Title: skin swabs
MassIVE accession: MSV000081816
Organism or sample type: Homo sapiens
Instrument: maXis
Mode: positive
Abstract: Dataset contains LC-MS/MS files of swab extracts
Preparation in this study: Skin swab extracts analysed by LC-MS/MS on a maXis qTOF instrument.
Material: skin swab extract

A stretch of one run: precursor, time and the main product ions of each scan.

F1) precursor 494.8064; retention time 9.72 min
98.9872:62 188.1296:49 218.9992:69 228.7971:48 270.3145:100 274.7758:66 275.7941:49 318.7995:59 320.0191:52 320.8009:48 346.1318:49 379.7849:51 397.8028:49 408.7903:52 426.2690:81 430.2972:49 453.7793:74 455.1719:65 469.7896:51 471.8042:76 472.7871:63 490.7950:75

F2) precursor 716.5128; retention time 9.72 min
100.0829:17 101.0982:22 115.1139:100 116.1140:17 117.0898:25 173.1505:83 175.1333:34 197.1176:24 214.1648:22 233.1790:16 243.0380:16 272.1977:19 301.2212:20 309.2332:23 347.2874:19 371.2444:29 384.3709:22 388.2823:18 405.3196:33 587.5942:19 713.5443:22 714.1444:19

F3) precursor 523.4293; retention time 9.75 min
117.9630:2 223.0588:1 225.0842:2 250.0021:2 257.0667:2 266.3096:1 270.3194:1 280.0684:1 313.8587:2 325.0361:1 357.9890:1 366.1843:1 416.6743:2 419.4092:1 425.7555:1 463.3917:1 478.3738:1 483.3834:1 489.1764:1 500.0126:1 501.8206:1 523.4333:100

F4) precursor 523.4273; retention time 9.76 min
189.9516:1 226.2230:1 250.9512:1 254.0163:2 270.3192:2 283.2445:1 283.7288:1 284.7208:1 331.9244:1 334.9060:2 357.9749:1 461.4118:1 478.1111:1 478.9106:1 497.9523:1 518.0480:1 520.6122:2 521.3859:1 523.4319:100

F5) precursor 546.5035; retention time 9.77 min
206.1417:7 228.1217:11 244.0375:13 244.9728:7 266.0545:11 283.0504:3 298.0346:14 298.3407:9 362.9205:7 402.2247:12 407.9431:10 465.4119:8 486.1834:5 501.4479:5 505.0435:13 510.0905:11 516.2103:4 544.3875:20 544.5239:5 546.5082:100

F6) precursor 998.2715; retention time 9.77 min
157.1272:18 266.9978:28 281.0411:43 282.0471:29 285.0118:25 299.0624:19 341.0202:40 342.0150:25 355.0668:100 356.0665:41 371.0975:86 372.0984:65 373.0980:29 419.9969:19 429.0942:39 430.0871:28 445.1193:62 446.1194:26 503.1039:44 595.9625:20 966.2540:24 995.6781:20

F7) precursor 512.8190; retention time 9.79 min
124.0838:27 125.0694:24 175.9862:20 215.0704:16 234.0450:18 244.8090:16 263.2364:24 289.7905:16 306.9161:19 309.1611:17 358.9672:19 359.8076:16 424.9981:16 426.8112:23 426.8405:22 451.7784:25 453.1310:25 468.8560:15 469.3861:45 489.8056:100 495.3766:17 510.4443:21

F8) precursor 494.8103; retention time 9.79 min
137.0089:38 207.1486:39 228.1268:41 250.9823:33 253.2456:33 270.3176:67 273.7896:34 280.8740:32 290.7990:50 316.7932:39 318.7928:54 325.0528:34 351.8105:45 381.8015:31 406.8075:42 469.7974:36 471.8049:81 472.8089:43 487.8055:100 489.8075:86 490.8038:69 492.1917:47

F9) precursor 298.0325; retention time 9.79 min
119.9626:39 130.0768:32 188.0813:28 188.1299:100 188.9910:45 189.0446:22 189.1253:4 191.1712:14 207.0010:33 228.1190:23 232.0503:40 233.8962:24 241.1196:23 242.0585:12 260.0435:26 279.1248:21 280.0785:42 283.1796:20 292.0288:24 293.9908:26 296.0363:27 298.0314:18

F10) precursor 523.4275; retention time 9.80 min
175.1461:30 199.0703:20 226.1065:22 228.1207:18 292.2075:15 298.3466:22 307.0428:18 320.0186:15 339.3333:24 345.1818:17 377.9777:16 392.9495:16 396.2285:17 398.2852:21 428.4067:24 459.3592:16 477.0313:14 479.3750:18 480.2399:15 521.3349:13 521.4509:17 523.4297:100

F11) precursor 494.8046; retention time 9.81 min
153.0034:54 158.0853:74 172.0768:71 228.1249:100 254.8836:69 262.8961:68 267.2707:86 272.8862:97 290.7867:69 291.8062:80 291.9178:79 293.8130:56 308.8104:90 318.7914:61 337.8102:53 357.1868:53 359.8310:61 381.8318:62 393.9397:54 452.7991:60 453.8084:63 489.8114:81

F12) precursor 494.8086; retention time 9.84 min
175.8707:45 216.7916:42 217.8063:65 246.8114:55 260.8823:42 262.0592:43 270.3164:89 274.8054:62 305.8102:53 318.7959:57 336.8004:46 363.7595:44 363.7969:56 379.7832:64 409.7965:43 435.8246:46 452.8322:53 471.8106:56 471.8333:55 489.7763:57 489.8195:100 490.8041:47

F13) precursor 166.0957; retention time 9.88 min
124.0878:28 166.0973:100

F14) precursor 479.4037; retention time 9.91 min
80.9521:15 206.1371:17 228.1225:54 229.9501:12 239.1300:13 279.9022:7 300.0108:10 300.2859:11 311.9084:4 365.1389:10 399.3352:19 417.8356:10 425.8194:7 435.0175:14 435.4213:18 450.0043:7 458.4397:2 459.2876:10 462.9471:12 479.4035:100

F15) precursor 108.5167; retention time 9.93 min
80.9413:99 98.9533:100

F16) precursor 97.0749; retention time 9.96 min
97.0771:100

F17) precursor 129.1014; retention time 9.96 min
85.0420:8 88.0927:12 100.9538:2 118.9738:10 119.9673:9 129.1038:100

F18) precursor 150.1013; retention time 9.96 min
80.9504:10 92.0485:9 108.9617:11 133.0781:18 136.0982:9 140.9615:7 150.1053:100

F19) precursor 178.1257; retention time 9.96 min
93.0710:13 96.0781:4 110.0950:12 119.0903:11 126.9680:9 135.0626:5 135.0898:6 135.9228:6 136.0802:7 149.9828:6 162.1013:8 178.1242:100

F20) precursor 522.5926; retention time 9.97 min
90.9759:11 175.9056:5 195.9995:6 210.1169:9 220.9382:5 227.9547:5 240.1047:9 278.9084:5 298.3412:5 306.8952:26 308.8889:12 315.9438:6 347.0613:6 403.7824:7 437.8289:6 438.7396:5 439.3078:7 440.8060:5 495.2890:6 505.8315:5 520.7703:5 522.5978:100

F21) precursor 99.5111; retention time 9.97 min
74.9444:7 78.9990:29 79.9960:13 84.9949:8 87.0043:52 88.0044:54 89.0044:8 90.0069:7 92.9498:10 97.0106:100 97.0817:6 98.0040:23

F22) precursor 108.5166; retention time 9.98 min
87.0029:45 89.0260:13 96.0084:31 97.9558:13 98.0131:100 100.0765:4

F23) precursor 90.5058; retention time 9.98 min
74.9383:18 78.9979:44 88.0032:100 89.0011:79

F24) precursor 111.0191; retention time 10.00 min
78.0004:3 82.9961:4 87.0046:42 88.0041:12 89.0029:3 90.0094:8 91.0092:3 94.9492:2 96.0088:13 97.0086:15 97.9960:2 98.0111:3 99.0135:44 100.0120:22 100.9582:3 109.0166:15 111.0209:100

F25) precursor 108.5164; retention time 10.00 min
77.9987:29 81.9370:26 81.9997:27 86.9926:29 87.0054:100 89.0344:36 90.9463:17 93.0827:8 98.0136:87 99.0149:36 99.1015:14 99.9477:24

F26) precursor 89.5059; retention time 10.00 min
78.0013:21 79.0201:8 82.9972:9 86.0064:6 86.0349:5 87.0039:100 88.0012:6

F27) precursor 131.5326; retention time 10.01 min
89.9408:39 97.9661:29 100.0148:16 102.8664:26 104.9075:27 108.9097:9 111.0178:100 112.0199:18 113.9646:83 114.0540:5 117.9599:26 119.0139:59 120.9672:29 121.9663:20 126.9609:5 127.9571:23
